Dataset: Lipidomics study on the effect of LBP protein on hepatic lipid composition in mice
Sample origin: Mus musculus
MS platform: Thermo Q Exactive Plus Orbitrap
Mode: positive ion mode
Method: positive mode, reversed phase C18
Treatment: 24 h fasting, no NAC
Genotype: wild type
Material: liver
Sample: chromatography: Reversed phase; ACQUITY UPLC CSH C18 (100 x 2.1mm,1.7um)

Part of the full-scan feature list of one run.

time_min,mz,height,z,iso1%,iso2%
14.53,204.3993,1.4e6,-,-,-
14.53,475.4284,1.4e6,-,-,-
14.53,285.2570,1.3e6,-,-,-
14.53,210.1737,1.2e6,-,-,-
14.53,257.2254,1.2e6,-,-,-
14.53,465.4447,1.1e6,-,-,-
14.53,219.1009,1.0e6,-,-,-
14.53,210.4193,9.7e5,-,-,-
14.54,962.7793,8.9e6,1,69,-
14.54,331.1894,5.9e6,1,25,-
14.54,237.1116,5.4e6,-,-,-
14.54,699.5329,4.3e6,1,49,-
14.54,259.2413,3.8e6,-,-,-
14.54,263.1271,3.4e6,-,-,-
14.54,395.3663,3.0e6,-,-,-
14.54,409.3819,2.5e6,-,-,-
14.54,545.5067,2.3e6,-,-,-
14.54,301.2225,2.3e6,-,-,-
14.54,427.2834,2.1e6,-,-,-
14.54,631.4720,1.9e6,-,-,-
14.54,271.2414,1.9e6,-,-,-
14.54,453.2985,1.8e6,-,-,-
14.54,823.6568,1.7e6,-,-,-
14.54,231.2102,1.7e6,-,-,-
14.54,381.2415,1.7e6,-,-,-
14.54,478.4484,1.5e6,-,-,-
14.54,359.2205,1.4e6,-,-,-
14.54,299.2724,1.4e6,-,-,-
14.54,345.2047,1.3e6,-,-,-
14.54,358.3668,1.3e6,-,-,-
14.54,611.5534,1.3e6,1,64,-
14.54,832.7017,1.1e6,-,-,-
14.54,371.2208,1.1e6,-,-,-
14.54,844.6493,1.0e6,-,-,-
14.54,385.2359,9.9e5,-,-,-
14.56,904.7562,1.2e6,-,-,-
14.58,935.8012,9.8e5,-,-,-
14.60,834.7154,2.4e6,-,-,-
14.60,800.6750,1.1e6,-,-,-
14.62,1040.7684,1.2e7,1,83,34
14.62,912.7650,1.1e7,1,69,-
14.62,646.6490,1.1e7,1,43,-
14.62,860.7315,4.6e6,1,54,-
14.62,872.7712,2.4e6,1,51,-
14.62,855.7428,2.3e6,1,68,-
14.62,1438.9711,2.2e6,1,96,-
14.62,686.6415,2.1e6,-,-,-
14.62,960.8123,1.4e6,-,-,-
14.62,944.7467,1.4e6,1,83,-
14.62,765.7787,1.2e6,-,-,-
14.62,958.8002,1.2e6,-,-,-
14.62,858.7149,1.1e6,-,-,-
14.64,945.6924,5.3e6,1,70,31
14.64,895.7339,4.5e6,-,-,-
14.64,881.7578,2.4e6,1,69,-
14.64,808.5789,1.4e6,-,-,-
14.64,961.6682,1.3e6,-,-,-
14.64,956.7872,1.2e6,-,-,-
14.66,1464.9872,1.3e7,1,96,50
14.66,826.6902,6.6e6,1,65,18
14.66,213.1633,4.2e6,1,15,-
14.66,597.4872,4.1e6,1,50,-
14.66,1447.9603,3.5e6,1,100,-
14.66,921.7506,3.3e6,1,61,-
14.66,201.1634,3.2e6,-,-,-
14.66,919.6772,3.1e6,1,61,-
14.66,553.4964,3.0e6,1,31,-
14.66,995.7089,1.8e6,1,83,-
14.66,1016.7688,1.7e6,1,86,-
14.66,902.7207,1.7e6,1,76,-
14.66,674.6412,1.6e6,-,-,-
14.66,622.6485,1.5e6,-,-,-
14.66,227.1789,1.3e6,-,-,-
14.68,819.6471,1.0e7,1,54,16
14.68,898.7875,2.9e6,1,60,-
14.68,958.7469,2.5e6,1,64,-
14.68,835.6207,2.5e6,1,55,-
14.68,1488.9872,2.1e6,1,87,-
14.68,884.7728,1.7e6,1,56,-
14.68,876.7059,1.7e6,1,86,-
14.68,863.6940,1.1e6,-,-,-
14.68,1469.9405,1.1e6,1,93,95
14.70,864.7586,3.2e6,-,-,-
14.70,934.7459,3.2e6,1,68,-
14.70,960.7602,1.8e6,1,59,-
14.72,895.6764,4.0e6,1,61,-
14.72,767.6149,1.9e6,1,66,-
14.72,846.7543,1.0e6,-,-,-
14.74,1054.2960,1.1e7,1,104,94
14.74,790.6863,7.5e6,1,45,12
14.74,891.7797,4.7e6,-,-,-
14.74,1082.3153,3.3e6,1,98,76
14.74,919.8102,2.5e6,-,-,-
14.74,920.7599,2.5e6,-,-,-
14.74,1081.3061,2.4e6,-,-,-
14.74,1128.8409,1.2e6,-,-,-
14.74,911.6512,1.1e6,1,67,-
14.74,1097.3218,1.1e6,-,-,-
14.76,1515.0034,1.4e7,1,93,48
14.76,647.5030,4.6e6,1,51,-
14.76,869.6617,4.4e6,1,58,-
14.76,817.7041,4.2e6,1,33,-
14.76,850.6905,1.5e6,1,74,-
14.76,885.6359,1.4e6,1,56,-
14.76,1519.9565,1.2e6,1,113,53
14.76,929.7411,1.2e6,-,-,-
14.78,794.6417,4.2e6,-,-,-
14.78,1497.9767,3.6e6,1,93,-
14.78,686.6412,3.6e6,1,40,-
14.78,765.7791,2.9e6,1,54,-
14.78,750.6599,2.9e6,1,44,16
14.78,751.7644,2.2e6,1,52,-
14.78,865.7625,1.8e6,-,-,-
14.78,948.7997,1.5e6,1,66,-
14.78,874.7255,1.3e6,1,55,-
14.80,843.7225,6.7e6,1,39,11
14.80,878.8140,3.3e6,-,-,-
14.80,892.7894,2.6e6,1,44,19
14.80,877.8030,2.4e6,-,-,-
14.80,992.8239,1.2e6,1,79,-
14.82,921.6922,8.5e6,1,60,20
14.82,966.8051,3.1e6,-,-,-
14.82,776.6747,2.2e6,1,52,-
14.82,938.6705,2.0e6,-,-,-
14.82,920.8192,1.1e6,-,-,-
14.82,904.8304,1.1e6,1,74,-
14.84,910.7888,1.0e6,1,80,-
14.84,313.2727,9.9e5,-,-,-
14.86,894.7182,3.4e6,-,-,-
14.88,971.7085,9.2e6,1,66,21
14.88,972.8563,5.8e6,1,60,27
14.88,958.8434,4.0e6,1,73,33
14.88,987.6823,2.5e6,1,83,30
14.88,1050.8482,2.2e6,1,67,29
14.88,1037.8357,1.7e6,-,-,-
14.88,1036.8341,1.6e6,-,-,-
14.88,241.6844,1.6e6,-,-,-
14.88,909.6919,1.6e6,-,-,-
14.88,929.7902,1.6e6,-,-,-
14.88,241.9354,9.9e5,-,-,-
14.90,998.8731,1.0e7,1,63,23
14.90,1042.7845,9.3e6,1,77,50
14.90,984.8582,7.2e6,1,74,23
14.90,886.7462,6.5e6,1,59,-
14.90,802.6899,6.3e6,1,58,18
14.90,941.7943,5.4e6,-,-,-
14.90,920.7404,5.2e6,-,-,-
14.90,845.6610,4.7e6,1,65,19
14.90,970.8399,2.8e6,1,72,-
14.90,955.8060,2.8e6,1,65,-
14.90,967.8102,2.5e6,1,65,-
14.90,935.7066,1.9e6,1,83,-
14.90,575.5020,1.3e6,-,-,-
14.90,861.6354,1.2e6,1,56,-
14.90,769.5557,1.1e6,-,-,-
14.90,615.4980,1.0e6,-,-,-
14.90,383.3297,9.8e5,-,-,-
14.92,938.7768,1.3e7,1,59,-
14.92,1414.9713,6.0e6,1,87,39
14.92,1518.0190,4.3e6,1,46,26
14.92,924.8007,3.7e6,1,64,-
14.92,994.8422,3.3e6,1,52,32
14.92,981.8297,2.2e6,-,-,-
14.92,980.8278,2.1e6,-,-,-
14.92,649.5182,1.8e6,-,-,-
14.92,1397.9450,1.8e6,1,98,36
14.92,928.7361,1.7e6,-,-,-
14.92,1499.9850,1.7e6,1,63,41
14.92,210.1731,1.3e6,-,-,-
14.94,871.6763,7.5e6,1,54,18
14.94,1474.9749,4.0e6,-,-,-
14.94,216.6768,2.6e6,2,22,-
14.94,887.6507,2.5e6,1,55,-
14.94,794.6427,2.4e6,-,-,-
14.94,635.5419,1.7e6,-,-,-
14.94,216.9276,1.6e6,-,-,-
14.94,1495.9521,1.2e6,1,89,-
14.94,849.6934,1.0e6,-,-,-
14.94,216.9342,1.0e6,-,-,-
14.94,303.2309,1.0e6,-,-,-
14.96,1491.0025,1.5e7,1,99,49
14.96,992.7677,1.2e7,-,-,-
14.96,990.7525,7.9e6,1,70,-
14.96,896.7600,7.4e6,-,-,-
14.96,950.8154,6.5e6,1,67,22
14.96,623.5026,5.6e6,1,37,-
14.96,936.8018,5.2e6,1,60,-
14.96,369.3505,4.9e6,1,27,-
14.96,836.7316,3.6e6,1,60,22
14.96,852.7052,3.0e6,1,59,-
14.96,879.8181,2.1e6,1,39,-
14.96,680.5976,1.8e6,1,43,-
14.96,216.6834,1.7e6,-,-,-
14.96,547.4706,1.4e6,-,-,-
14.96,569.4551,1.2e6,-,-,-
14.96,974.8121,1.1e6,-,-,-
14.98,1423.9604,1.7e7,1,78,39
14.98,1000.8308,5.7e6,1,59,23
14.98,986.8172,4.7e6,1,64,-
14.98,862.7471,4.3e6,1,53,-
